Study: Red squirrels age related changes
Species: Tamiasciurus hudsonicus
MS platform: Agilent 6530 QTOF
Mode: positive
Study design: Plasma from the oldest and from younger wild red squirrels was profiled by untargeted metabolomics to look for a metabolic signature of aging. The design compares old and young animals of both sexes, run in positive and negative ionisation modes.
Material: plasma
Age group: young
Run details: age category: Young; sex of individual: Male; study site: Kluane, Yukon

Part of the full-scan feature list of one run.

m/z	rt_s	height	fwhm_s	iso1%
357.204	1277	2.1e4	4	22
339.252	1278	2.7e4	4	21
413.267	1281	1.7e4	4	30
141.959	1287	2.3e4	47	-
295.225	1288	1.9e4	5	20
269.210	1288	2.6e4	4	15
393.310	1289	1.9e4	4	26
427.284	1293	2.5e4	4	27
339.194	1294	2.3e4	3	23
313.235	1295	1.6e4	4	19
319.225	1296	2.0e4	4	-
322.272	1297	2.1e4	4	26
468.309	1299	6.5e4	4	23
490.290	1299	3.6e4	4	25
125.986	1300	9.2e4	47	-
329.246	1301	2.0e4	4	25
518.325	1303	1.5e5	4	28
540.306	1303	7.7e4	4	28
335.220	1303	4.2e4	4	21
278.639	1303	2.0e4	4	-
295.225	1303	1.6e4	4	21
429.298	1305	4.2e4	4	28
494.324	1307	1.8e4	6	30
309.205	1307	2.5e5	4	17
199.169	1307	3.1e4	4	14
111.117	1307	1.9e4	3	9
427.283	1308	1.7e4	4	31
357.279	1309	3.7e4	3	26
415.283	1309	3.1e4	3	26
380.257	1310	7.0e4	4	21
343.225	1310	2.2e4	3	21
321.241	1310	2.7e4	10	-
361.236	1310	2.2e4	3	24
339.159	1311	1.5e4	2	22
280.159	1311	1.4e4	3	-
385.203	1312	2.4e4	4	24
363.221	1312	2.2e4	3	-
518.325	1312	1.1e6	4	29
540.308	1312	4.8e5	4	29
278.640	1312	9.7e4	4	30
537.299	1312	3.8e4	3	60
287.627	1312	1.4e4	4	36
482.325	1313	2.5e4	3	25
476.277	1314	4.6e4	3	28
301.216	1315	5.4e4	4	22
401.198	1315	4.0e5	3	20
379.216	1315	2.0e5	3	-
779.405	1315	1.1e5	2	40
396.242	1315	8.3e4	3	22
380.225	1315	4.0e4	2	-
417.165	1315	2.8e4	4	23
494.325	1316	1.8e5	5	27
516.307	1316	9.4e4	5	27
429.299	1316	2.0e4	4	30
373.236	1317	2.9e4	4	25
266.639	1317	1.7e4	6	34
84.960	1318	3.6e4	46	-
319.225	1318	1.6e4	7	22
329.245	1318	1.6e4	4	23
279.647	1320	1.1e5	4	31
520.340	1321	1.5e6	4	31
542.323	1321	4.5e5	4	27
539.313	1321	4.7e4	3	56
288.634	1321	2.4e4	4	31
798.976	1321	1.8e4	2	80
801.984	1321	1.5e4	3	94
548.305	1321	1.5e4	3	-
287.634	1321	1.4e4	4	30
551.312	1322	1.5e4	3	63
544.341	1322	4.4e5	3	29
482.325	1322	2.2e5	3	24
566.323	1322	1.0e5	4	29
504.307	1322	6.4e4	4	28
341.210	1322	1.9e4	3	-
260.639	1322	1.9e4	4	31
478.294	1323	8.0e4	3	26
568.339	1323	5.0e4	3	30
291.647	1323	3.3e4	4	34
500.275	1323	1.9e4	3	-
382.273	1323	1.5e4	4	-
287.236	1323	1.4e4	4	23
502.295	1324	5.3e4	3	26
385.293	1324	2.4e4	5	23
526.295	1324	1.7e4	3	30
143.960	1325	2.8e4	35	-
429.320	1326	9.1e4	4	24
321.241	1326	7.5e4	3	14
416.375	1326	4.9e4	3	28
337.236	1326	2.6e4	3	21
184.986	1326	2.3e4	39	8
322.244	1326	1.5e4	5	-
468.391	1326	2.7e4	4	32
281.248	1326	2.0e4	3	-
473.347	1327	1.0e5	4	26
517.372	1327	5.2e4	4	31
512.416	1327	2.0e4	4	25
542.323	1327	5.9e5	5	29
279.648	1327	9.9e4	3	29
539.314	1327	7.9e4	3	58
288.634	1327	2.3e4	5	30
